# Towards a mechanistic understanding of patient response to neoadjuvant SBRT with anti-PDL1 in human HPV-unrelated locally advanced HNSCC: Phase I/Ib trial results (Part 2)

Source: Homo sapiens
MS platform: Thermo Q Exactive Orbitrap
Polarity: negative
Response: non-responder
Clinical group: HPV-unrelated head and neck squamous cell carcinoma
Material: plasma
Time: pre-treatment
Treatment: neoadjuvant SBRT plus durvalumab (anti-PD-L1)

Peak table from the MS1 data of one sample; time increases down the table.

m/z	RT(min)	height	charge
218.949	4.11	4.2e4	-
166.993	4.11	4.2e4	-
162.959	4.11	4.0e4	-
74.960	4.11	3.3e4	-
92.926	4.11	2.7e4	-
152.938	4.11	2.6e4	-
193.072	4.11	2.6e4	-
104.952	4.11	2.5e4	-
259.007	4.11	2.4e4	-
174.066	4.11	2.3e4	-
151.061	4.11	2.3e4	-
128.958	4.11	2.2e4	-
184.949	4.11	2.2e4	-
190.887	4.11	2.0e4	-
180.972	4.11	1.9e4	-
180.077	4.11	1.8e4	-
94.924	4.11	1.7e4	-
194.988	4.11	1.7e4	-
176.046	4.11	1.7e4	-
180.925	4.11	1.7e4	-
76.957	4.11	1.7e4	-
214.073	4.11	1.7e4	-
168.077	4.11	1.6e4	-
143.035	4.11	1.6e4	-
270.960	4.11	1.5e4	-
192.077	4.11	1.4e4	-
187.888	4.11	1.3e4	-
214.004	4.11	1.3e4	-
172.051	4.11	1.2e4	-
178.972	4.11	1.1e4	-
139.061	4.11	1.1e4	-
232.083	4.11	1.1e4	-
181.072	4.11	1.1e4	-
207.088	4.11	1.1e4	-
128.979	4.11	1.0e4	-
154.935	4.11	9.8e3	-
258.942	4.11	8.8e3	-
210.925	4.11	8.5e3	-
165.018	4.11	7.6e3	-
184.915	4.12	1.6e4	-
194.939	4.12	1.6e4	-
153.066	4.12	1.5e4	-
200.057	4.12	1.0e4	-
142.974	4.12	1.0e4	-
149.071	4.12	9.1e3	-
164.065	4.12	8.8e3	-
142.061	4.12	8.4e3	-
92.013	4.14	1.1e4	-
199.062	4.14	9.5e3	-
196.072	4.14	8.8e3	-
131.081	4.14	7.9e3	-
179.056	4.14	2.5e4	-
191.056	4.14	2.0e4	-
147.055	4.14	1.7e4	-
149.034	4.14	1.7e4	-
158.035	4.14	1.3e4	-
167.056	4.14	1.2e4	-
163.050	4.14	8.9e3	-
184.889	4.14	8.5e3	-
176.935	4.14	7.6e3	-
232.979	4.15	1.1e4	-
119.035	4.16	1.0e4	-
165.066	4.17	6.9e3	-
113.925	4.17	6.7e3	-
208.072	4.17	6.3e3	-
100.998	4.17	3.0e4	-
214.004	4.17	7.1e3	-
142.982	4.17	7.0e3	-
285.942	4.17	6.5e3	-
185.046	4.17	5.4e3	-
144.922	4.18	5.7e4	-
112.050	4.18	1.4e4	-
141.984	4.18	1.3e4	-
218.068	4.18	7.3e3	-
150.001	4.18	6.0e3	-
121.039	4.19	1.1e5	-
166.061	4.19	4.9e4	-
94.028	4.19	4.5e4	-
231.937	4.19	3.4e4	-
240.945	4.19	2.9e4	-
238.833	4.19	2.6e4	-
137.045	4.19	2.5e4	-
169.061	4.19	2.0e4	-
85.039	4.19	1.7e4	-
136.897	4.19	1.6e4	-
137.054	4.19	1.4e4	-
203.057	4.19	1.2e4	-
206.905	4.19	1.1e4	-
101.932	4.19	1.0e4	-
125.928	4.19	8.9e3	-
153.041	4.19	8.7e3	-
199.133	4.19	8.6e3	-
83.012	4.19	8.4e3	-
221.067	4.19	8.4e3	-
99.055	4.19	8.2e3	-
147.019	4.19	8.1e3	-
126.066	4.19	7.8e3	-
100.924	4.19	7.4e3	-
133.922	4.19	7.2e3	-
116.042	4.19	6.9e3	-
299.958	4.20	7.2e3	-
218.963	4.20	1.4e4	-
155.946	4.20	1.0e4	-
125.023	4.21	5.8e3	-
103.029	4.23	6.2e3	-
440.860	4.23	6.1e3	-
219.088	4.23	6.0e3	-
147.030	4.24	1.5e4	-
402.994	4.24	1.2e4	-
117.019	4.24	7.5e3	-
189.041	4.24	6.0e3	-
213.185	4.24	5.5e3	-
177.859	4.27	6.9e3	-
129.018	4.27	1.6e4	-
338.988	4.27	1.1e4	-
294.831	4.27	1.0e4	-
256.865	4.27	9.5e3	-
184.985	4.27	8.8e3	-
100.924	4.27	7.4e3	-
254.865	4.27	6.9e3	-
134.046	4.27	6.6e3	-
151.025	4.27	6.2e3	-
264.952	4.27	5.3e3	-
183.102	4.28	6.6e3	-
171.040	4.28	6.1e3	-
285.942	4.28	5.6e3	-
156.943	4.30	6.5e3	-
111.038	4.30	5.2e3	-
147.019	4.30	6.5e3	-
148.014	4.30	5.6e3	-
125.059	4.30	5.3e3	-
96.976	4.31	2.5e4	-
115.002	4.31	7.8e3	-
93.020	4.31	4.4e3	-
106.003	4.34	5.4e3	-
129.018	4.34	1.4e4	-
135.038	4.34	6.2e3	-
161.937	4.34	6.0e3	-
139.039	4.34	5.7e3	-
150.001	4.34	5.6e3	-
116.042	4.34	5.2e3	-
131.045	4.35	8.0e3	-
118.941	4.35	6.3e3	-
214.859	4.35	5.9e3	-
253.866	4.35	5.1e3	-
140.070	4.35	5.0e3	-
299.958	4.35	4.5e3	-
266.835	4.36	5.7e3	-
142.061	4.36	5.3e3	-
158.046	4.36	5.2e3	-
166.025	4.36	5.1e3	-
119.035	4.36	4.7e3	-
141.922	4.37	4.9e3	-
96.976	4.38	1.9e4	-
129.018	4.38	1.3e4	-
131.045	4.38	8.6e3	-
133.922	4.38	6.9e3	-
210.848	4.38	4.8e3	-
174.860	4.39	8.3e3	-
200.858	4.39	7.7e3	-
183.933	4.39	5.4e3	-
128.009	4.39	5.3e3	-
76.011	4.39	4.6e3	-
144.110	4.39	4.6e3	-
163.966	4.41	5.7e3	-
196.894	4.43	5.0e3	-
116.070	4.44	5.2e3	-
256.846	4.44	4.5e3	-
136.897	4.45	9.2e3	-
115.002	4.45	8.0e3	-
159.040	4.45	6.7e3	-
214.949	4.45	6.3e3	-
112.026	4.45	5.6e3	-
130.956	4.45	5.5e3	-
76.957	4.45	5.4e3	-
118.028	4.45	5.2e3	-
106.048	4.45	4.7e3	-
129.988	4.45	4.7e3	-
196.072	4.45	4.4e3	-
250.867	4.45	4.0e3	-
83.012	4.46	6.2e3	-
100.924	4.46	6.1e3	-
118.941	4.46	5.2e3	-
285.942	4.46	5.1e3	-
93.000	4.46	4.9e3	-
253.866	4.46	4.8e3	-
124.058	4.47	6.0e3	-
178.962	4.47	5.5e3	-
180.841	4.47	5.1e3	-
106.003	4.48	5.0e3	-
79.016	4.49	6.4e3	-
140.070	4.49	4.9e3	-
266.834	4.49	4.9e3	-
116.042	4.49	4.8e3	-
145.024	4.49	3.7e3	-
186.077	4.50	5.4e3	-
190.954	4.50	4.6e3	-
92.013	4.51	6.5e3	-
213.185	4.51	4.9e3	-
222.884	4.52	4.2e3	-
